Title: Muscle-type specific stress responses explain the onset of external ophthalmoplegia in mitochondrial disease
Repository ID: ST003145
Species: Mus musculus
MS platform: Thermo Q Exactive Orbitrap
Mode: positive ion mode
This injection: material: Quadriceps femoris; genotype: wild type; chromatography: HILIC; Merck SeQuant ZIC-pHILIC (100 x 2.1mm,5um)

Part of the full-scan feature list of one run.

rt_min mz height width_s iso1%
8.59 150.113 3.0e5 13 -
8.59 115.938 2.4e5 7 -
8.59 212.852 2.1e5 54 -
8.59 176.859 1.9e5 8 -
8.59 195.088 1.5e5 10 -
8.61 215.054 4.7e5 8 -
8.61 171.017 4.6e5 9 -
8.61 172.170 4.4e5 16 -
8.61 176.939 3.0e5 28 -
8.61 134.081 2.9e5 8 -
8.61 116.082 2.5e5 12 -
8.61 287.135 2.4e5 15 -
8.63 229.145 1.1e6 6 -
8.63 94.933 2.9e5 9 -
8.63 191.032 2.8e5 12 -
8.63 614.656 2.7e5 23 -
8.63 776.611 2.6e5 14 -
8.63 176.937 2.3e5 24 -
8.63 229.247 2.3e5 10 -
8.63 174.896 1.7e5 5 -
8.64 230.152 1.1e6 12 -
8.64 178.090 3.1e5 12 -
8.64 176.815 1.9e5 10 -
8.66 190.144 2.2e6 10 12
8.66 578.699 7.2e5 37 -
8.66 642.697 3.2e5 20 -
8.66 260.161 3.0e5 8 -
8.66 176.812 2.7e5 33 -
8.66 57.288 2.1e5 10 -
8.66 267.111 2.1e5 12 -
8.68 59.061 1.0e6 12 -
8.68 664.022 8.9e5 10 23
8.68 198.089 4.4e5 9 -
8.68 243.109 4.0e5 10 -
8.68 148.097 3.8e5 16 -
8.68 152.057 3.4e5 10 -
8.68 454.697 3.3e5 23 -
8.68 142.086 3.1e5 13 -
8.68 136.062 2.4e5 7 -
8.68 801.933 2.3e5 7 -
8.68 178.865 2.1e5 9 -
8.68 65.344 2.0e5 7 -
8.68 158.843 1.3e5 8 -
8.70 626.066 2.2e6 9 23
8.70 146.081 2.0e6 8 -
8.70 322.055 7.9e5 9 -
8.70 284.099 6.8e5 8 -
8.70 701.978 4.9e5 9 -
8.70 377.791 3.2e5 23 -
8.70 176.890 2.5e5 22 -
8.70 428.036 2.3e5 8 -
8.70 147.113 1.6e5 12 -
8.70 144.102 1.3e5 8 -
8.72 372.752 1.3e6 36 -
8.72 203.223 6.3e5 20 -
8.72 147.044 5.6e5 7 -
8.72 123.044 4.6e5 8 -
8.72 137.046 4.4e5 5 -
8.72 313.151 2.9e5 7 -
8.72 255.134 2.8e5 7 -
8.72 220.191 1.8e5 10 -
8.72 288.007 1.6e5 12 -
8.74 514.700 7.4e5 43 -
8.74 369.213 6.6e5 9 -
8.74 280.828 4.3e5 21 -
8.74 433.861 3.8e5 7 -
8.74 374.750 3.0e5 26 -
8.74 477.747 3.0e5 19 -
8.74 119.049 2.9e5 6 -
8.74 778.609 2.3e5 12 -
8.74 299.946 1.4e5 7 -
8.76 143.082 2.4e6 8 -
8.76 395.905 1.1e6 7 -
8.76 144.066 7.0e5 6 -
8.76 357.949 6.5e5 8 -
8.76 351.915 5.5e5 6 -
8.76 232.040 4.8e5 19 -
8.76 172.121 3.2e5 6 -
8.76 255.145 3.1e5 6 -
8.78 130.159 2.3e6 30 7
8.78 638.701 2.3e6 40 -
8.78 538.745 2.2e6 42 -
8.78 61.040 1.3e6 20 -
8.78 60.081 1.0e6 6 -
8.78 495.861 9.6e5 7 -
8.78 176.884 8.3e5 8 -
8.80 138.919 2.9e6 46 -
8.80 257.993 2.7e6 10 -
8.80 340.830 1.4e6 31 -
8.80 640.699 1.3e6 41 -
8.80 540.743 1.2e6 34 -
8.80 166.053 1.0e6 10 -
8.80 81.045 8.7e5 10 -
8.80 738.656 6.5e5 24 -
8.80 678.654 5.8e5 19 -
8.82 297.947 1.5e6 8 -
8.82 457.906 1.4e6 10 -
8.82 557.862 9.5e5 9 -
8.82 162.086 9.1e5 12 -
8.82 140.918 6.5e5 14 -
8.82 277.835 5.6e5 9 -
8.82 259.991 3.8e5 9 -
8.84 162.126 1.9e6 15 -
8.84 160.118 1.5e6 16 -
8.84 161.892 1.2e6 17 -
8.86 416.742 1.7e6 33 -
8.86 576.701 1.6e6 40 -
8.86 676.656 1.3e6 22 -
8.86 162.332 1.0e6 17 -
8.86 91.687 5.0e5 13 -
8.88 478.742 2.5e6 42 -
8.88 161.894 1.8e6 12 -
8.88 162.333 1.4e6 7 -
8.88 59.049 1.2e6 13 -
8.88 198.089 1.1e6 10 -
8.90 321.238 2.6e6 7 -
8.90 178.951 1.9e6 9 -
8.90 160.349 1.4e6 13 -
8.90 440.786 1.0e6 44 -
8.90 101.060 9.9e5 15 -
8.90 318.784 8.5e5 42 -
8.90 102.091 7.7e5 19 -
8.90 103.039 7.0e5 10 -
8.92 180.872 2.6e6 52 -
8.92 85.028 8.9e5 14 -
8.92 55.054 8.3e5 17 -
8.92 87.044 5.2e5 14 -
8.93 162.056 2.5e6 15 -
8.93 160.120 2.5e6 8 -
8.93 162.099 2.2e6 15 -
8.95 159.917 1.1e6 14 -
8.95 380.784 7.7e5 9 -
8.95 83.049 7.1e5 12 -
8.97 160.146 2.5e6 13 -
8.97 162.127 1.9e6 19 -
8.97 160.154 1.7e6 9 -
8.99 254.803 8.8e5 21 -
9.01 352.762 2.6e6 14 -
9.01 308.772 2.1e6 27 -
9.01 612.677 1.1e6 14 -
9.01 614.675 9.8e5 12 -
9.01 279.145 8.7e5 7 -
9.01 514.718 5.4e5 21 -
9.03 450.721 2.0e6 15 -
9.03 390.717 1.5e6 14 -
9.03 312.808 1.1e6 26 -
9.03 512.721 8.7e5 12 -
9.03 414.762 6.6e5 10 -
9.03 354.759 5.6e5 9 -
9.05 452.718 1.4e6 16 -
9.05 426.694 1.3e6 19 -
9.05 412.765 1.2e6 13 -
9.05 314.806 9.4e5 20 -
9.05 144.102 8.4e5 7 -
9.05 251.019 8.2e5 5 -
9.05 550.676 7.4e5 10 -
9.05 277.095 3.6e5 15 -
9.05 239.139 3.2e5 23 -
9.07 213.064 2.5e6 8 -
9.07 388.720 1.7e6 27 -
9.07 172.858 5.5e5 20 -
9.07 285.014 5.1e5 6 -
9.07 560.629 3.6e5 15 -
9.07 198.923 1.7e5 7 -
9.09 104.071 1.9e6 10 -
9.09 59.061 1.1e6 7 -
9.09 486.697 4.8e5 17 -
9.09 392.715 4.3e5 8 -
9.09 70.065 4.2e5 9 -
9.09 322.969 3.4e5 7 -
9.09 214.850 2.0e5 14 -
9.09 94.932 1.8e5 6 -
9.11 246.790 1.4e6 17 -
9.11 400.670 1.4e6 14 -
9.11 398.673 1.1e6 14 -
9.11 424.696 1.0e6 20 -
9.11 382.704 9.6e5 19 -
9.11 402.668 9.2e5 14 -
9.11 386.741 5.8e5 19 -
9.11 562.627 5.0e5 14 -
9.11 132.077 4.3e5 22 -
9.11 212.852 4.2e5 21 -
9.11 524.653 3.8e5 17 -
9.11 81.988 3.6e5 21 -
9.11 148.097 2.6e5 14 -
9.11 600.583 2.4e5 10 -
9.11 251.248 2.3e5 3 -
9.11 423.085 2.1e5 10 -
9.11 276.155 1.8e5 6 -
9.11 478.598 1.8e5 9 -
9.11 574.559 1.8e5 10 -
9.11 192.821 1.5e5 10 -
9.11 660.585 1.5e5 10 -
9.11 56.013 1.5e5 13 -
9.11 458.634 1.5e5 12 -
9.13 224.128 2.4e6 22 -
9.13 328.735 9.2e5 20 -
9.13 282.156 5.0e5 10 -
9.13 341.146 4.7e5 7 -
9.13 526.650 4.5e5 16 -
9.13 536.603 3.8e5 10 -
9.13 276.048 3.3e5 10 -
9.13 248.787 2.8e5 12 -
9.13 60.081 2.6e5 5 -
9.13 534.606 2.6e5 13 -
9.13 344.091 2.0e5 6 -
9.13 220.081 1.7e5 7 -
9.13 538.582 1.4e5 9 -
9.15 116.891 1.4e6 16 -
9.15 59.061 1.3e6 11 -
9.15 100.076 5.6e5 20 -
9.15 464.668 3.3e5 15 -
9.15 158.154 2.4e5 15 -
9.15 434.650 2.1e5 8 -
9.15 289.141 1.8e5 14 -
9.15 203.139 1.6e5 7 -
9.17 286.784 7.0e5 17 -
9.17 414.618 4.9e5 10 -
9.17 290.780 2.3e5 13 -
9.17 239.831 1.7e5 7 -
9.17 610.535 1.6e5 8 -
9.19 320.722 1.1e6 15 -
9.19 340.685 8.3e5 10 -
9.19 394.654 5.5e5 14 -
9.19 362.714 5.4e5 12 -
9.19 408.626 4.8e5 10 -
9.19 390.660 4.7e5 12 -
9.19 436.647 4.1e5 13 -
9.19 360.717 3.8e5 14 -
9.19 488.551 3.7e5 10 -
9.19 156.102 3.1e5 11 -
9.19 564.625 2.9e5 10 -
9.19 396.652 2.6e5 10 -
9.19 136.062 2.5e5 12 -
9.19 512.577 2.5e5 10 -
9.19 482.558 2.3e5 8 -
9.19 241.829 1.9e5 7 -
9.19 416.615 1.6e5 7 -
9.21 171.113 2.6e6 20 -
9.21 338.688 2.0e6 10 -
9.21 264.755 2.0e6 10 -
9.21 334.693 1.7e6 10 -
9.21 316.727 1.7e6 14 -
9.21 190.823 1.1e6 13 -
9.21 410.623 1.1e6 9 -
9.21 412.620 8.7e5 9 -
9.21 486.553 6.3e5 9 -
9.21 266.753 5.0e5 10 -
9.21 484.556 4.9e5 9 -
9.21 225.116 4.1e5 7 -
9.21 474.603 3.8e5 13 -
9.21 141.999 3.6e5 12 -
9.21 476.600 3.6e5 12 -
9.21 217.911 3.0e5 13 -
9.21 538.601 2.8e5 13 -
9.21 271.080 2.7e5 12 -
9.21 548.535 2.4e5 10 -
9.21 510.579 2.4e5 9 -
9.21 560.486 2.3e5 8 -
9.21 217.107 2.1e5 13 -
9.21 112.892 1.8e5 8 -
9.21 550.532 1.8e5 12 -
9.21 562.482 1.7e5 6 -
9.21 342.683 1.6e5 8 -
9.21 466.665 1.5e5 9 -
9.21 598.585 1.3e5 10 -
9.21 198.185 1.3e5 9 -
9.23 318.725 2.2e6 15 -
9.23 392.657 7.2e5 13 -
9.23 322.720 3.3e5 14 -
9.23 364.712 2.9e5 14 -
9.23 502.624 2.6e5 13 -
9.23 404.665 2.6e5 15 -
9.23 438.644 2.5e5 12 -
9.23 466.590 2.3e5 9 -
9.23 472.606 2.1e5 10 -
9.23 558.488 1.9e5 7 -
9.23 636.559 1.8e5 9 -
9.23 84.064 1.8e5 14 -
9.23 440.642 1.3e5 8 -
9.23 470.584 1.3e5 8 -
9.24 324.740 2.4e6 19 -
9.24 170.860 2.2e6 23 -
9.24 326.738 2.2e6 19 -
9.24 380.707 8.9e5 17 -
9.24 288.782 6.6e5 15 -
9.24 171.149 6.2e5 17 -
9.24 388.738 5.4e5 17 -
9.24 462.670 5.3e5 13 -
9.24 384.702 4.8e5 15 -
9.24 428.692 4.7e5 17 -
9.24 460.673 3.6e5 13 -
9.24 464.650 3.5e5 14 -
9.24 498.629 3.2e5 13 -
9.24 137.046 2.5e5 17 -
9.24 202.180 2.5e5 17 -
9.24 462.652 2.1e5 13 -
9.24 330.733 2.0e5 12 -
9.24 528.648 1.8e5 12 -
9.24 259.093 1.8e5 7 -
9.24 231.099 1.4e5 13 -
9.26 138.919 1.6e6 11 -
9.26 203.223 6.8e5 21 -
9.26 222.113 6.7e5 17 -
9.26 178.107 6.5e5 9 -
9.26 194.118 5.8e5 23 -
9.26 204.123 5.4e5 6 -
9.26 225.131 3.6e5 21 -
9.26 243.981 2.6e5 6 -
9.26 554.672 1.7e5 5 -
9.26 469.097 1.3e5 6 -
9.28 167.049 1.3e6 10 -
9.28 251.054 4.9e5 7 -
9.28 252.048 4.8e5 12 -
9.28 316.804 1.7e5 8 -
9.30 121.570 1.1e6 6 -
9.30 176.869 8.4e5 7 -
9.30 392.971 6.5e5 8 -
9.30 386.240 2.6e5 12 -
9.30 176.937 2.5e5 8 -
9.32 414.744 2.3e6 12 -
9.32 438.789 1.9e6 10 -
9.32 638.701 1.4e6 10 -
9.32 390.974 1.3e6 6 -
9.32 349.118 1.3e6 12 -
9.32 176.869 9.5e5 17 -
9.32 540.743 7.9e5 9 -
9.32 640.699 6.8e5 8 -
9.32 205.004 5.4e5 8 -
9.32 452.699 4.2e5 8 -
9.32 236.838 4.2e5 7 -
9.32 232.041 3.3e5 8 -
9.32 290.182 1.9e5 6 -
9.32 240.874 1.6e5 8 -
9.34 478.742 1.6e6 9 -
9.34 538.745 1.4e6 29 -
9.34 416.742 9.8e5 8 -
9.34 576.700 8.7e5 30 -
9.34 490.930 4.3e5 7 -
9.34 738.656 3.8e5 6 -
9.36 60.281 1.1e6 6 -
9.36 318.784 8.3e5 13 -
9.36 109.076 7.6e5 5 -
9.36 514.700 5.5e5 7 -
9.36 359.088 3.2e5 7 -
9.36 216.868 2.4e5 5 -
9.38 241.109 2.2e6 13 -
9.38 201.016 1.5e6 9 -
9.38 351.159 1.2e6 9 -
9.38 716.865 8.4e5 13 -
9.38 238.972 7.1e5 8 -
9.38 480.741 3.9e5 19 -
9.38 98.926 2.2e5 10 -
9.40 356.995 2.4e6 13 -
9.40 452.218 2.0e6 14 -
9.40 241.231 1.6e6 14 -
9.40 356.001 1.5e6 12 -
9.40 194.092 1.3e6 14 -
9.40 124.087 1.2e6 7 -
9.40 126.103 1.2e6 12 -
9.40 169.117 4.5e5 12 -
9.40 223.119 3.2e5 15 -
9.42 96.068 2.4e6 7 -
9.42 616.910 2.0e6 12 22
9.42 280.082 7.2e5 12 -
9.42 795.031 7.0e5 7 -
9.42 556.908 5.5e5 13 -
9.42 190.107 4.5e5 49 -
9.42 91.687 3.2e5 7 -
9.42 195.123 3.0e5 41 -
9.44 241.228 2.0e6 10 -
9.44 241.033 1.3e6 16 -
9.44 109.076 1.3e6 9 -
9.44 241.026 1.1e6 9 -
9.44 244.137 7.6e5 10 -
9.44 240.832 4.6e5 13 -
9.44 166.098 3.1e5 17 -
9.46 258.110 2.4e6 12 -
9.46 60.281 1.6e6 9 -
9.46 95.060 1.4e6 9 -
9.46 241.527 7.3e5 12 -
9.46 238.876 6.1e5 34 -
9.48 323.075 2.8e6 10 -
9.48 96.068 2.6e6 6 -
9.48 153.066 1.8e6 12 -
9.48 456.951 1.4e6 12 -
9.48 554.910 1.3e6 12 -
9.48 695.075 1.2e6 9 -
9.48 240.883 8.9e5 15 -
9.48 240.730 6.8e5 14 -
9.48 492.909 6.1e5 12 -
9.48 68.049 3.1e5 9 -
9.50 224.103 2.4e6 13 -
9.50 82.053 2.2e6 15 -
9.50 138.600 1.9e6 9 -
9.50 141.582 1.8e6 7 -
9.50 121.567 1.7e6 6 -
9.50 124.087 1.6e6 6 -
9.50 134.081 1.5e6 7 -
9.50 213.099 1.0e6 45 -
